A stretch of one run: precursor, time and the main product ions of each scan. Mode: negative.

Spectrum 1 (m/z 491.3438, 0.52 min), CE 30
168.4577	100
75.7987	85
87.1639	83
99.8592	79
65.0685	78
72.4666	78
138.4179	76

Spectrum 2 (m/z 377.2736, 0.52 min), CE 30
335.3392	100
114.8878	98
102.0837	79
70.8804	74

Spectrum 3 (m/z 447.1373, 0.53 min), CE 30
153.4790	100
302.0306	96
98.6987	87
158.2681	87
75.1809	86
58.5214	82
63.3815	80
61.0107	77

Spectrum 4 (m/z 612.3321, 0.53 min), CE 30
297.1492	100
581.3220	86
323.0353	84
530.0699	82
156.0479	81
194.9361	78
70.0082	76
136.0833	75
105.1450	73

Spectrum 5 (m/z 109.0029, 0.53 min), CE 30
72.6062	100
81.0308	98
59.7806	93
50.7626	92
82.8568	89
76.8664	85

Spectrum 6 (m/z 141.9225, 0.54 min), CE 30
99.9244	100
109.9325	16
141.9228	11
82.9522	7
100.9242	6
84.9495	4
85.0276	2
97.0282	2
71.0121	1
59.0121	1
110.9326	1
100.0390	1
97.9295	1

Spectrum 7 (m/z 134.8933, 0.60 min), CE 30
134.8935	100
92.0239	16
99.9246	2
107.0349	1
107.0486	1
92.0490	1

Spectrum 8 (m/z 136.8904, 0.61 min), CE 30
136.8906	100
93.0331	50
93.0442	7
94.0281	4
92.0491	4
108.0439	2
99.9241	1
108.0202	1
94.0361	1
109.0395	1
95.0239	1

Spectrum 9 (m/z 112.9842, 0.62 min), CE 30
68.9942	100
85.0280	9
69.0331	8
112.9842	6
70.0280	2
57.0328	2
68.0124	1
71.0121	1

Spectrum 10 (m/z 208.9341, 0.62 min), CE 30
121.0283	100
172.9572	84
196.2010	78
159.1351	65

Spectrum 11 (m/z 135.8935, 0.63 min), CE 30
135.8936	100
92.0239	71
93.0331	61
92.0492	20
99.9241	7
108.0439	3
107.0487	3
65.9968	2
65.0128	2

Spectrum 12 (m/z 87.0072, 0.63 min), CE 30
87.0073	100
59.0121	5
59.9834	3

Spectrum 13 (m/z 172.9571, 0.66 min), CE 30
154.9464	100
172.9576	29
111.0806	13
85.0277	9
155.9459	7
130.0863	7
127.1114	7
93.0327	7
99.9246	2
129.0900	2
131.0816	2
129.0176	2
143.9531	2
116.9060	2
74.0226	2

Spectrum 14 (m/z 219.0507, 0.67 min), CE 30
172.9577	100
154.9459	54
88.0388	21
124.0116	12
67.9488	12
102.8954	12
85.0980	10

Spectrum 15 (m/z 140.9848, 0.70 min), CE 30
98.0234	100
96.0074	35
100.0388	25
96.0439	13
99.9240	11
97.0276	11
69.0328	9
97.9295	9
98.0594	8
70.0281	7
82.1000	6

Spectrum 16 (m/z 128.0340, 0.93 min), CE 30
128.0342	100
85.0281	5
82.0283	2
101.0229	1
84.0438	1

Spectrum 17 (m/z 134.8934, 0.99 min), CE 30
134.8935	100
92.0239	23
107.0348	1
99.9243	1
93.0272	1

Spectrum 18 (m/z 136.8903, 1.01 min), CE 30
136.8906	100
93.0331	54
93.0443	8
94.0281	4
92.0489	3
108.0441	2
95.0234	1
99.9239	1
94.0361	1

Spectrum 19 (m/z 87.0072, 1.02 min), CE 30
87.0073	100
59.0122	8
59.9836	2
83.0423	2

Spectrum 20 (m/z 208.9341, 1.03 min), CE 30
124.0393	100
157.9897	87
121.0277	84
59.0121	78
152.8625	75
99.9519	73
61.0507	71

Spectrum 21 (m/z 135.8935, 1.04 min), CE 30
92.0240	100
135.8937	98
93.0331	65
92.0491	14
93.0273	10
108.0441	9
93.0443	9
99.9244	5
65.0128	5
100.9239	2

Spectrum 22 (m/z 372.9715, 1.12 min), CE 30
111.0075	100
198.9538	10
154.9973	8
199.0053	6
129.0185	5
173.0084	4
155.0153	4
372.9725	4
196.8955	4
85.0279	4
112.0109	4
216.9654	4
197.9585	1

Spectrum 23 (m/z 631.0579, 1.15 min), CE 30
595.0395	100
333.9893	66
156.0295	58
302.0159	25
441.0976	18
128.0338	18
442.1027	16
226.0536	16
112.0024	15
443.1086	15
551.0522	15
112.0388	15
587.8997	14
216.0518	14
535.0152	13
242.0492	13
268.0296	12
260.1415	11

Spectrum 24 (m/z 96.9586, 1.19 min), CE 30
96.9586	100
79.9558	3

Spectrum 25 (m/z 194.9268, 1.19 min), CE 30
96.9587	100
194.9270	2

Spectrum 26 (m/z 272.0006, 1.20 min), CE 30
96.9682	100
78.9576	11
194.0215	4
193.0352	2

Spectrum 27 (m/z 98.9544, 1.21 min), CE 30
98.9544	100
81.9517	3

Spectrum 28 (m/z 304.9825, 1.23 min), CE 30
96.9587	100
135.0287	23
128.0340	9
189.0206	4
159.0094	3
133.0130	3
200.0560	3
75.0069	2

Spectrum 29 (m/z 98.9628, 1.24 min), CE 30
98.9623	100
80.9619	20
81.9518	14
78.9577	9

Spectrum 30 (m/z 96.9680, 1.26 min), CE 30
78.9575	100
96.9678	22
79.9558	2

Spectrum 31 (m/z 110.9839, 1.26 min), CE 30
78.9575	100
110.9839	6

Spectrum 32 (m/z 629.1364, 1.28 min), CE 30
322.0452	100
194.9462	62
78.9576	43
96.9681	26
323.0483	6
211.0002	5
176.9350	3
138.9786	2
292.9237	2
322.0832	2
279.0403	2
322.0056	2
322.0156	2
181.0609	2
492.3578	1
336.0725	1

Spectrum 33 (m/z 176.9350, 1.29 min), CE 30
78.9576	100
176.9352	49
158.9245	33

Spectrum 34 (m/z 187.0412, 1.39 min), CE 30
187.0412	100
115.0194	18
114.0232	2
125.0958	1
71.0123	1

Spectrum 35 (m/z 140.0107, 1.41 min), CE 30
78.9577	100
122.9745	11
140.0106	8
96.0442	6
80.9155	3
94.9794	2
98.0234	2
78.9174	1
111.0076	1
79.9558	1

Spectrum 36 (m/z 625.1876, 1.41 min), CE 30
625.1886	100
564.1337	17
140.0104	11
78.9573	8
124.0058	8
119.0334	4
468.7821	3
101.0229	3
404.4559	2
383.7792	2
134.8628	2

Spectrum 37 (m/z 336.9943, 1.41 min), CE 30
124.0060	100
89.0229	72
131.0450	31
181.9654	30
201.0376	30
189.0042	19
96.9679	8
78.9574	8
157.0111	8
120.0108	7
174.0158	7
183.9631	6
132.0289	5
112.0388	5
113.0223	5
92.9264	4
191.0014	4
233.9877	4

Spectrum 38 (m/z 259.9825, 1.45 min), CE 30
124.0061	100
118.0497	14
191.9942	7
112.9844	1
79.9556	1
225.0879	1
119.0531	1
72.0077	1
125.0103	1
128.0342	1

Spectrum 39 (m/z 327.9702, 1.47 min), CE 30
124.0061	100
191.9944	14
112.9843	6
118.0497	4
79.9555	1
125.0104	1

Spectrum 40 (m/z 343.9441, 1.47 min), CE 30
124.0061	100
191.9942	14
112.9843	8
128.0340	3
79.9557	1
125.0103	1
118.0497	1
275.0327	1
218.0101	1

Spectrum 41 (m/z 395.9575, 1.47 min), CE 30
124.0061	100
191.9943	56
112.9843	25
118.0497	7
145.0607	2
186.0375	2
176.0103	2
128.0339	2
108.0112	1
192.9969	1
79.9561	1
259.0924	1

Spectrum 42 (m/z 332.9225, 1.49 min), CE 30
112.9843	100
128.0342	3
180.9725	2
113.9878	1

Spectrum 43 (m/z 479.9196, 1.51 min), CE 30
112.9842	100
124.0061	93
191.9942	87
180.9726	5
118.0494	3
419.8965	3
128.9576	3
184.0330	3
163.9952	3
296.0508	3
104.9526	3
102.9552	3
186.0385	2
242.7472	2
73.0330	2
123.0443	2

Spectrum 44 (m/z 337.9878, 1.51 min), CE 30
118.0497	100
102.9555	43
186.0380	43
112.9844	38
186.9390	25
202.0162	10
128.9582	6
116.0448	5
108.0108	5
187.0410	2
128.0338	2
74.0229	2
103.0386	2
171.0247	2
72.0072	1
115.0187	1
296.0239	1
119.0535	1

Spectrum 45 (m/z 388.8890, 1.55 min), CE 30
112.9844	100
152.9776	2
218.9506	2
184.0347	2
154.0618	1
128.9586	1
236.0159	1

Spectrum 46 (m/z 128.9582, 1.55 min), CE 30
88.0389	100
85.0277	2
56.0867	1

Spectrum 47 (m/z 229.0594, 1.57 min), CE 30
145.0972	100
145.0607	16
160.0601	10
161.0923	8
116.0337	6
154.0612	6
74.0231	2
127.0495	2
146.1003	2
144.0655	2
71.0122	1
206.8075	1
118.0495	1
162.0176	1
89.0230	1
126.8354	1
140.0179	1
103.0381	1

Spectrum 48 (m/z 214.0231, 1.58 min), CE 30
88.0389	100
130.0609	32
145.0972	8
89.0422	2
145.0605	1
154.0611	1
146.1011	1

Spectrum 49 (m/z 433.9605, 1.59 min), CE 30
130.0610	100
112.9843	87
198.0492	70
154.0613	34
88.0389	25
156.0269	15
128.9586	4
112.0502	4
180.0390	2
182.0427	2
241.0923	2
114.0548	2
283.1148	2
145.0974	2
180.9723	2
199.0530	1
102.9556	1
94.9833	1

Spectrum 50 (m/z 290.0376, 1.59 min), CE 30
154.0612	100
176.0434	13
88.0390	5
112.9843	5
130.0612	3
230.1516	3
145.0968	2
222.0500	2
155.0645	2

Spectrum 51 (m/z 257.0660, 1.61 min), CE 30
131.0814	100
173.1037	97
156.0768	10
88.0390	5
145.0968	4
89.0230	4
132.0653	3
174.1069	3
189.0876	3
171.0765	3
125.0341	2
132.0850	2
181.9863	2
59.0124	2
106.0398	2
130.0605	2
114.0550	2
124.0063	1

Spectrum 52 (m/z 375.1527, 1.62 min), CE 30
154.0612	100
155.0651	4
137.0346	2
93.0443	1

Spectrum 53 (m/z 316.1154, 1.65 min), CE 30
154.0612	100
101.0229	4
226.0833	4
155.0653	4

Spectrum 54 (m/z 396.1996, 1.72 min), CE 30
173.0924	100
131.0811	7
145.0493	7
174.0957	7
125.0162	5
124.0060	2
168.0765	2
146.0544	1
190.2022	1
247.8483	1
106.0434	1
69.0517	1

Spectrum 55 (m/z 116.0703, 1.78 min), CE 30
116.0704	100
73.0281	2

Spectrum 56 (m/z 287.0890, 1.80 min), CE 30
112.0391	100
139.0501	52
124.0063	14
241.0846	8
269.1570	3
154.0615	3
112.9842	3
193.1001	2
140.0547	2

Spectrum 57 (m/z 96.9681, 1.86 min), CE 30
78.9577	100
96.9684	23

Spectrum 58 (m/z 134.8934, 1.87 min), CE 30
134.8935	100
92.0239	51
75.0073	3
107.0349	2
65.0128	1

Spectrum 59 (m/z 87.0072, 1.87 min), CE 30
87.0073	100
59.0122	11
70.9820	3
59.9837	3
58.9942	2

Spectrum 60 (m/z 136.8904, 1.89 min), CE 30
136.8905	100
93.0331	74
93.0441	12
94.0284	6
108.0439	3
92.0488	2
92.0239	1
95.0231	1
99.9243	1
109.0280	1

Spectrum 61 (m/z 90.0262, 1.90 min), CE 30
90.0263	100
71.0123	25
87.0072	18
59.0124	10

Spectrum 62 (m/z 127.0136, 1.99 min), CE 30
83.0487	100
99.0438	6
84.0521	4
127.0135	3
82.0282	2

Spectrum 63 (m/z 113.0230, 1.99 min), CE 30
68.9942	100
69.0330	7
85.0280	7
113.0232	6
57.0327	3
84.9889	1

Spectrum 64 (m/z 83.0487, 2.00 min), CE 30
83.0487	100
66.9576	15

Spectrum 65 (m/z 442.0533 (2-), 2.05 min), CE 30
74.0054	100
78.9576	79
151.9834	49
145.0132	37
324.0405	33
86.0229	23
126.0181	13
160.0064	11
134.0454	10
408.0130	10
289.0500	9
297.6794	8
220.0309	8
144.0294	7
451.0183	7
92.6732	7
419.0526	6
100.0387	6

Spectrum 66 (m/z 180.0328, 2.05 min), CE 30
163.0392	100
119.0489	40
72.0075	28
93.0331	24
180.0332	20
164.0426	6
74.0232	4
136.0755	3
161.0448	3
106.0410	2
120.0523	2
87.0072	2
107.0489	2
89.0229	2
134.0600	2
162.0559	2
101.0229	2
108.0203	2

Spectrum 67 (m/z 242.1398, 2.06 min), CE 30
110.0234	100
153.0295	87
200.0560	31
140.0341	21
152.0342	19
183.0404	10
111.0186	9
184.0608	7
163.0391	7
58.0283	7
82.0283	7
122.0234	5
109.0394	5
66.0333	4
108.0441	3
139.0322	2
124.0388	2
96.0441	2

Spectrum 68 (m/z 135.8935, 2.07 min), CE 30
92.0240	100
93.0274	8
65.0129	3
93.0210	2

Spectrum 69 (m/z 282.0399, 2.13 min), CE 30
243.0627	100
111.0187	70
61.9868	56
200.0559	53
195.1136	39
110.0235	29
244.0669	27
151.0256	14
130.0861	14
112.0216	7
245.0694	7
208.1850	6
193.1468	6
169.9236	6
67.0854	5

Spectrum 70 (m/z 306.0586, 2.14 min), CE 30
61.9868	100
130.0858	5
72.9914	2
145.0965	1

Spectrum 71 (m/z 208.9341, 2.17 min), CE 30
180.9656	100
59.0121	76
124.0386	70
92.0177	52

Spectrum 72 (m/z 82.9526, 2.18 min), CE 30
82.9526	100
66.9576	3

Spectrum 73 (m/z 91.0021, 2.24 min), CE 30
59.0540	100
62.0315	96

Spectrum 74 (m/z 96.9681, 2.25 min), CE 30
78.9575	100
96.9678	24

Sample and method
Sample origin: Mus musculus
Mass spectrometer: Thermo Q Exactive Orbitrap
Preparation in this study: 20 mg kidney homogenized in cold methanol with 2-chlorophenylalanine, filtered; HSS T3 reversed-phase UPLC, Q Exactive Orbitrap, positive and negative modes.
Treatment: unilateral ischemia-reperfusion (UIR)
Strain: C57BL/6
Method: negative mode
Material: kidney
Time: day 21 after surgery
Dataset: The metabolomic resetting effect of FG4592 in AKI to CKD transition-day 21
